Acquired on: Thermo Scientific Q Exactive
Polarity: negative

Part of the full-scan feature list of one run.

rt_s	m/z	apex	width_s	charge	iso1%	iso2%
1047	979.948	3.3e5	4	-	-	-
1047	486.007	3.0e5	3	-	-	-
1047	710.969	2.5e5	10	-	-	-
1047	905.988	2.4e5	3	-	-	-
1047	629.467	2.2e5	4	-	-	-
1047	674.036	2.2e5	9	-	-	-
1047	689.976	9.9e4	3	-	-	-
1048	856.945	4.1e5	10	1	55	-
1048	471.985	3.9e5	8	-	-	-
1048	874.987	3.7e5	5	-	-	-
1048	603.972	3.7e5	6	-	-	-
1048	863.005	3.4e5	8	-	-	-
1048	939.447	3.1e5	8	-	-	-
1048	782.957	2.6e5	3	-	-	-
1048	550.617	2.6e5	11	-	-	-
1048	623.970	2.5e5	8	-	-	-
1048	932.526	2.4e5	6	-	-	-
1048	996.987	2.3e5	4	-	-	-
1048	726.977	2.1e5	4	-	-	-
1048	756.984	1.6e5	4	-	-	-
1049	265.017	4.1e5	12	-	-	-
1049	681.459	3.9e5	6	-	-	-
1049	717.018	3.3e5	8	-	-	-
1049	692.974	2.9e5	7	-	-	-
1049	642.982	2.7e5	4	-	-	-
1049	705.986	2.7e5	7	-	-	-
1049	685.977	2.1e5	4	-	-	-
1049	987.012	2.1e5	3	-	-	-
1049	616.986	1.8e5	7	-	-	-
1049	733.940	4.4e5	15	-	-	-
1049	927.467	4.3e5	6	2	102	-
1049	676.965	4.1e5	10	-	-	-
1049	648.474	4.0e5	14	-	-	-
1049	968.470	3.3e5	4	-	-	-
1049	551.444	3.2e5	12	-	-	-
1049	756.041	3.1e5	6	-	-	-
1049	181.088	3.0e5	12	-	-	-
1049	886.961	2.6e5	4	-	-	-
1049	263.150	2.6e5	11	-	-	-
1049	962.049	2.5e5	10	-	-	-
1049	697.957	2.1e5	10	-	-	-
1049	973.027	2.0e5	3	-	-	-
1049	838.544	1.8e5	4	-	-	-
1049	677.466	1.5e5	6	-	-	-
1049	670.468	9.2e4	3	-	-	-
1050	607.472	4.0e5	4	-	-	-
1050	699.002	3.2e5	4	-	-	-
1050	592.977	3.2e5	4	-	-	-
1050	493.492	2.7e5	3	-	-	-
1050	787.990	2.5e5	5	-	-	-
1050	851.026	2.3e5	5	-	-	-
1050	897.497	2.3e5	8	-	-	-
1050	909.925	1.8e5	8	-	-	-
1050	171.103	1.5e5	6	-	-	-
1050	661.970	9.0e4	7	-	-	-
1050	636.494	3.8e5	15	2	80	-
1050	390.034	3.7e5	10	-	-	-
1050	804.953	3.2e5	8	-	-	-
1050	932.026	3.1e5	5	-	-	-
1050	985.509	2.9e5	3	-	-	-
1050	816.444	2.4e5	4	-	-	-
1050	687.020	2.1e5	8	-	-	-
1051	563.013	3.5e5	6	-	-	-
1051	345.222	3.1e5	11	-	-	-
1051	714.956	3.1e5	11	-	-	-
1051	813.016	2.7e5	12	-	-	-
1051	374.006	2.6e5	5	-	-	-
1051	838.044	2.6e5	4	-	-	-
1051	262.877	2.5e5	15	-	-	-
1051	811.978	2.2e5	4	-	-	-
1051	534.982	2.2e5	15	-	-	-
1051	510.016	1.5e5	19	-	-	-
1051	551.976	2.8e5	8	-	-	-
1051	340.990	2.7e5	7	-	-	-
1051	602.977	2.1e5	3	-	-	-
1051	410.004	2.0e5	8	-	-	-
1051	82.003	1.9e5	4	-	-	-
1051	718.467	1.6e5	6	-	-	-
1051	650.014	1.4e5	6	-	-	-
1051	573.957	1.4e5	4	-	-	-
1052	225.994	3.1e5	7	-	-	-
1052	475.950	3.0e5	6	-	-	-
1052	396.972	2.0e5	6	-	-	-
1052	292.011	1.6e5	2	-	-	-
1052	741.956	4.0e5	8	-	-	-
1052	525.468	3.7e5	4	-	-	-
1052	180.932	2.8e5	15	-	-	-
1052	840.971	2.7e5	6	-	-	-
1052	561.975	1.9e5	6	-	-	-
1052	606.999	1.7e5	4	-	-	-
1052	591.972	1.6e5	6	-	-	-
1052	141.047	1.5e5	7	-	-	-
1052	794.966	1.5e5	7	-	-	-
1052	770.949	1.5e5	3	-	-	-
1052	942.941	1.4e5	6	-	-	-
1053	141.037	4.1e5	3	-	-	-
1053	599.456	3.7e5	3	-	-	-
1053	651.937	3.2e5	7	-	-	-
1053	141.042	3.1e5	7	-	-	-
1053	606.942	2.6e5	3	-	-	-
1053	322.001	2.1e5	5	-	-	-
1053	404.998	1.9e5	8	-	-	-
1053	660.956	1.9e5	3	-	-	-
1053	845.956	1.8e5	4	-	-	-
1053	541.979	1.6e5	3	-	-	-
1053	180.038	1.6e5	3	-	-	-
1054	630.960	3.3e5	4	-	-	-
1054	536.948	3.0e5	4	-	-	-
1054	428.014	2.7e5	4	-	-	-
1054	712.964	2.3e5	4	-	-	-
1054	778.936	2.3e5	3	-	-	-
1054	130.060	2.2e5	8	-	-	-
1054	227.005	2.2e5	3	-	-	-
1054	568.986	1.8e5	6	-	-	-
1054	682.938	1.7e5	3	-	-	-
1054	197.049	1.7e5	6	-	-	-
1054	283.961	1.7e5	9	-	-	-
1054	826.915	1.6e5	6	-	-	-
1054	314.969	1.5e5	6	-	-	-
1054	592.947	1.2e5	4	-	-	-
1054	137.028	1.1e5	4	-	-	-
1054	478.975	1.1e5	3	-	-	-
1054	466.954	3.3e5	7	-	-	-
1054	330.989	2.9e5	8	-	-	-
1054	532.926	2.3e5	6	-	-	-
1054	610.935	2.2e5	6	-	-	-
1054	662.909	2.1e5	4	-	-	-
1054	422.969	1.7e5	2	-	-	-
1054	600.934	1.7e5	6	-	-	-
1054	524.938	1.5e5	5	-	-	-
1054	370.981	1.3e5	5	-	-	-
1054	410.721	1.1e5	6	-	-	-
1055	384.951	3.5e5	6	-	-	-
1055	411.983	3.0e5	10	-	-	-
1055	696.932	2.8e5	3	-	-	-
1055	442.965	2.7e5	5	-	-	-
1055	614.929	2.7e5	4	-	-	-
1055	569.934	2.5e5	5	-	-	-
1055	495.947	2.1e5	3	1	40	-
1055	580.906	2.0e5	4	-	-	-
1055	454.945	2.0e5	4	-	-	-
1055	528.932	1.9e5	4	-	-	-
1055	245.997	1.7e5	10	-	-	-
1055	487.931	1.5e5	3	-	-	-
1055	380.935	1.5e5	6	-	-	-
1055	744.912	1.4e5	4	-	-	-
1055	578.953	1.4e5	4	-	-	-
1055	447.967	1.2e5	5	-	-	-
1055	452.985	1.1e5	2	-	-	-
1055	362.988	8.8e4	4	-	-	-
1055	540.913	4.3e5	6	-	-	-
1055	196.994	4.0e5	3	-	-	-
1055	518.931	1.9e5	7	-	-	-
1055	264.008	1.5e5	7	-	-	-
1055	462.938	1.4e5	2	-	-	-
1055	492.907	1.2e5	3	-	-	-
1055	599.947	8.4e4	4	-	-	-
1056	232.979	2.4e5	3	-	-	-
1056	450.923	2.4e5	6	-	-	-
1056	232.925	2.2e5	2	-	-	-
1056	564.875	1.4e5	5	-	-	-
1056	155.065	1.3e5	3	-	-	-
1056	179.976	1.3e5	17	-	-	-
1056	646.877	1.3e5	3	-	-	-
1056	575.988	1.3e5	3	-	-	-
1056	470.925	1.2e5	5	-	-	-
1056	508.938	1.0e5	3	-	-	-
1056	654.921	1.0e5	3	-	-	-
1056	638.891	9.3e4	3	-	-	-
1056	510.943	9.0e4	3	-	-	-
1056	143.999	8.8e4	7	-	-	-
1056	113.024	8.6e4	3	-	-	-
1056	533.978	8.3e4	5	-	-	-
1056	346.957	8.1e4	4	-	-	-
1056	198.075	7.6e4	5	-	-	-
1056	84.991	6.8e4	2	-	-	-
1056	572.918	6.7e4	6	-	-	-
1056	458.910	4.1e5	6	-	-	-
1056	101.981	3.1e5	3	-	-	-
1056	196.983	2.7e5	14	-	-	-
1056	436.928	2.5e5	5	-	-	-
1056	388.922	1.7e5	6	-	-	-
1056	232.965	1.4e5	7	-	-	-
1056	482.871	1.3e5	4	-	-	-
1056	369.972	1.3e5	5	-	-	-
1056	280.969	1.2e5	7	-	-	-
1056	426.935	1.1e5	5	-	-	-
1056	410.904	1.1e5	5	-	-	-
1056	345.962	1.1e5	3	-	-	-
1056	173.957	1.0e5	3	-	-	-
1056	299.006	8.8e4	10	-	-	-
1056	612.797	6.5e4	7	-	-	-
1056	412.883	6.2e4	4	-	-	-
1057	304.940	4.4e5	10	-	-	-
1057	144.975	3.7e5	20	-	-	-
1057	76.970	2.9e5	4	-	-	-
1057	222.915	2.8e5	7	-	-	-
1057	416.899	2.1e5	6	-	-	-
1057	180.932	1.9e5	10	-	-	-
1057	158.939	1.7e5	4	-	-	-
1057	451.975	1.3e5	8	-	-	-
1057	498.902	1.1e5	6	-	-	-
1057	408.912	1.1e5	3	-	-	-
1057	344.932	9.4e4	7	-	-	-
1057	238.958	7.8e4	9	-	-	-
1057	542.892	6.5e4	3	-	-	-
1057	520.910	5.8e4	5	-	-	-
1057	417.322	5.5e4	6	-	-	-
1057	435.944	5.4e4	5	-	-	-
1057	158.995	5.1e4	4	-	-	-
1057	328.796	5.1e4	3	-	-	-
1058	368.920	2.5e5	6	-	-	-
1058	330.964	2.1e5	7	-	-	-
1058	389.291	9.0e4	24	-	-	-
1058	178.980	8.9e4	7	-	-	-
1058	506.832	7.8e4	8	-	-	-
1058	402.917	7.8e4	4	-	-	-
1058	352.006	7.1e4	18	-	-	-
1058	588.836	6.7e4	3	-	-	-
1058	522.864	6.2e4	2	-	-	-
1058	322.950	5.8e4	6	-	-	-
1058	156.928	5.8e4	14	-	-	-
1058	155.947	5.7e4	3	-	-	-
1058	283.023	8.0e4	3	-	-	-
1058	272.947	5.1e4	3	-	-	-
1059	294.904	4.2e5	10	-	-	-
1059	268.924	4.1e5	9	-	-	-
1059	220.945	3.8e5	12	-	-	-
1059	98.975	2.8e5	4	-	-	-
1059	354.925	2.1e5	7	-	-	-
1059	306.919	1.9e5	11	-	-	-
1059	298.932	1.9e5	21	-	-	-
1059	244.906	1.4e5	9	-	-	-
1059	177.983	1.2e5	17	-	-	-
1059	312.915	7.4e4	10	-	-	-
1059	310.878	7.2e4	9	-	-	-
1059	180.977	6.8e4	22	-	-	-
1059	440.861	5.1e4	7	-	-	-
1059	474.884	4.4e4	3	-	-	-
1059	240.947	4.3e5	13	-	-	-
1059	334.896	3.5e5	9	-	-	-
1059	400.868	2.0e5	10	-	-	-
1059	198.966	2.0e5	10	-	-	-
1059	201.020	1.9e5	23	-	-	-
1059	96.939	1.6e5	4	-	-	-
1059	264.908	1.1e5	12	-	-	-
1059	94.951	9.2e4	5	-	-	-
1059	262.929	8.5e4	6	-	-	-
1059	347.886	8.1e4	7	-	-	-
1059	278.932	8.1e4	11	-	-	-
1059	99.046	6.6e4	3	-	-	-
1059	247.976	6.3e4	3	-	-	-
1059	264.953	6.1e4	7	-	-	-
1059	178.896	5.6e4	15	-	-	-
1059	140.009	4.9e4	6	-	-	-
1059	160.962	4.0e4	9	-	-	-
1059	156.955	3.7e4	5	-	-	-
1060	99.038	2.3e5	3	-	-	-
1060	223.128	1.8e5	5	-	-	-
1060	181.088	1.7e5	5	-	-	-
1060	248.961	1.3e5	10	-	-	-
1060	204.913	1.2e5	12	-	-	-
1060	247.106	9.7e4	5	-	-	-
1060	158.970	6.5e4	11	-	-	-
1060	80.012	6.3e4	17	-	-	-
1060	378.886	5.2e4	10	-	-	-
1060	305.194	4.9e4	2	-	-	-
1060	263.150	4.5e4	4	-	-	-
1060	157.054	3.8e4	10	-	-	-
1060	182.989	1.1e5	17	-	-	-
1060	214.940	9.2e4	24	-	-	-
1060	78.981	5.8e4	6	-	-	-
1060	350.870	4.3e4	9	-	-	-
1061	98.975	2.3e5	15	-	-	-
1061	164.978	1.1e5	10	-	-	-
1061	114.980	6.7e4	19	-	-	-
1061	205.065	5.4e4	7	-	-	-
1061	114.936	5.1e4	44	-	-	-
1061	370.873	4.5e4	13	-	-	-
1061	226.103	4.3e4	5	-	-	-
1062	224.916	1.9e5	15	-	-	-
1062	272.922	1.7e5	11	-	-	-
1062	254.961	9.1e4	20	-	-	-
1062	202.953	8.6e4	9	-	-	-
1062	356.904	8.4e4	9	-	-	-
1062	320.914	6.5e4	11	-	-	-
1062	204.877	5.7e4	9	-	-	-
1062	256.996	5.7e4	16	-	-	-
1062	220.919	4.7e4	10	-	-	-
1062	95.980	3.1e5	10	-	-	-
1062	206.950	1.7e5	13	-	-	-
1062	176.044	7.4e4	31	-	-	-
1062	330.880	6.7e4	10	-	-	-
1062	342.896	6.2e4	10	-	-	-
1062	155.065	6.2e4	7	-	-	-
1062	242.965	6.1e4	14	-	-	-
1062	162.893	4.4e4	4	-	-	-
1062	138.999	4.4e4	10	-	-	-
1063	122.968	5.1e4	15	-	-	-
1063	134.973	2.9e5	28	-	-	-
1063	86.000	2.2e5	7	-	-	-
1063	95.010	8.8e4	10	-	-	-
1063	276.950	7.2e4	12	-	-	-
1063	258.047	4.5e4	15	-	-	-
1064	112.052	2.3e5	5	-	-	-
1064	436.845	3.7e4	19	-	-	-
1064	98.974	1.3e5	2	-	-	-
1064	198.937	7.3e4	12	-	-	-
1065	96.960	1.7e5	9	-	-	-
1065	158.944	6.9e4	21	-	-	-
1066	141.036	1.2e5	9	-	-	-
1066	178.963	9.2e4	15	-	-	-
1066	136.962	6.9e4	31	-	-	-
1066	166.957	4.1e4	13	-	-	-
1066	145.052	3.7e4	14	-	-	-
1067	140.998	9.3e4	14	-	-	-
1067	159.009	5.7e4	23	-	-	-
1067	248.987	5.6e4	14	-	-	-
1068	95.010	9.6e4	4	-	-	-
1068	78.981	6.8e4	4	-	-	-
1068	178.980	4.6e4	10	-	-	-
1069	97.000	2.2e5	4	-	-	-
1069	96.939	1.9e5	10	-	-	-
1070	180.952	6.3e4	29	-	-	-
1070	154.940	5.6e4	15	-	-	-
1071	118.952	1.2e5	30	-	-	-
1071	98.974	6.8e4	2	-	-	-
1072	99.038	1.3e5	10	-	-	-
1072	95.010	1.2e5	14	-	-	-
1073	97.000	2.6e5	12	-	-	-
1073	78.981	8.7e4	13	-	-	-
1073	155.065	5.9e4	6	-	-	-
1073	145.971	5.0e4	23	-	-	-
1074	178.963	6.9e4	7	-	-	-
1074	367.047	4.0e4	54	-	-	-
1074	94.951	1.1e5	9	-	-	-
1076	78.937	6.5e4	7	-	-	-
1076	113.024	6.1e4	11	-	-	-
1076	96.939	2.2e5	8	-	-	-
1080	96.939	2.6e5	8	-	-	-
1080	145.043	1.9e5	4	-	-	-
1080	94.951	1.1e5	6	-	-	-
1080	78.936	8.3e4	6	-	-	-
1080	96.960	1.9e5	17	-	-	-
1080	173.031	9.3e4	4	-	-	-
1080	91.030	4.4e4	8	-	-	-
1081	145.154	2.4e5	2	-	-	-
1081	96.939	1.9e5	2	-	-	-
1081	145.042	1.6e5	6	-	-	-
1081	173.177	1.2e5	2	-	-	-
1082	229.081	2.0e5	19	-	-	-
1082	257.087	5.9e4	20	-	-	-
1083	267.094	1.8e5	14	-	-	-
1083	239.040	1.1e5	15	-	-	-
1083	309.105	1.0e5	15	-	-	-
1083	333.066	3.8e4	21	-	-	-
1083	291.055	4.6e4	12	-	-	-
1084	178.060	3.4e5	21	-	-	-
1084	145.154	2.6e5	5	-	-	-
1084	173.178	1.4e5	6	-	-	-
1084	95.010	1.0e5	7	-	-	-
1084	78.981	7.4e4	7	-	-	-
1084	181.059	3.7e4	18	-	-	-
1084	96.960	1.9e5	5	-	-	-
1084	93.046	8.5e4	26	-	-	-
1085	265.057	4.1e5	21	-	-	-
1085	185.091	4.0e5	18	-	-	-
1085	230.076	2.4e5	17	-	-	-
1085	174.101	2.3e5	23	-	-	-
1085	98.974	1.6e5	10	-	-	-
1085	347.060	1.0e5	21	-	-	-
1085	341.192	1.0e5	15	-	-	-
1085	131.035	8.1e4	6	-	-	-
1085	337.111	6.7e4	18	-	-	-
1085	375.067	5.3e4	23	-	-	-
1085	123.902	4.3e4	29	-	-	-
1086	156.078	3.6e5	24	1	7	-
1086	96.977	2.6e5	35	-	-	-
1086	173.032	1.6e5	10	-	-	-
1086	235.079	9.1e4	18	-	-	-
1086	313.186	9.5e4	18	-	-	-
1086	91.030	6.8e4	7	-	-	-
1086	90.010	4.3e4	5	-	-	-
1086	287.039	4.1e4	13	-	-	-
1087	96.939	2.5e5	3	-	-	-
1087	132.086	2.2e5	24	-	-	-
1087	365.052	1.0e5	51	-	-	-
1087	369.042	4.0e4	22	-	-	-
1087	141.070	4.4e5	3	-	-	-
1087	145.154	3.0e5	3	1	6	-
1087	145.042	2.8e5	2	-	-	-
1087	97.000	2.7e5	3	-	-	-
1087	293.064	2.5e5	23	-	-	-
1087	271.082	2.4e5	26	-	-	-
1087	155.065	1.3e5	12	-	-	-
1087	243.075	1.2e5	20	-	-	-
1087	277.090	1.1e5	16	-	-	-
1087	217.058	6.3e4	23	-	-	-
1087	110.072	4.5e4	21	-	-	-
1087	347.216	3.7e4	17	-	-	-
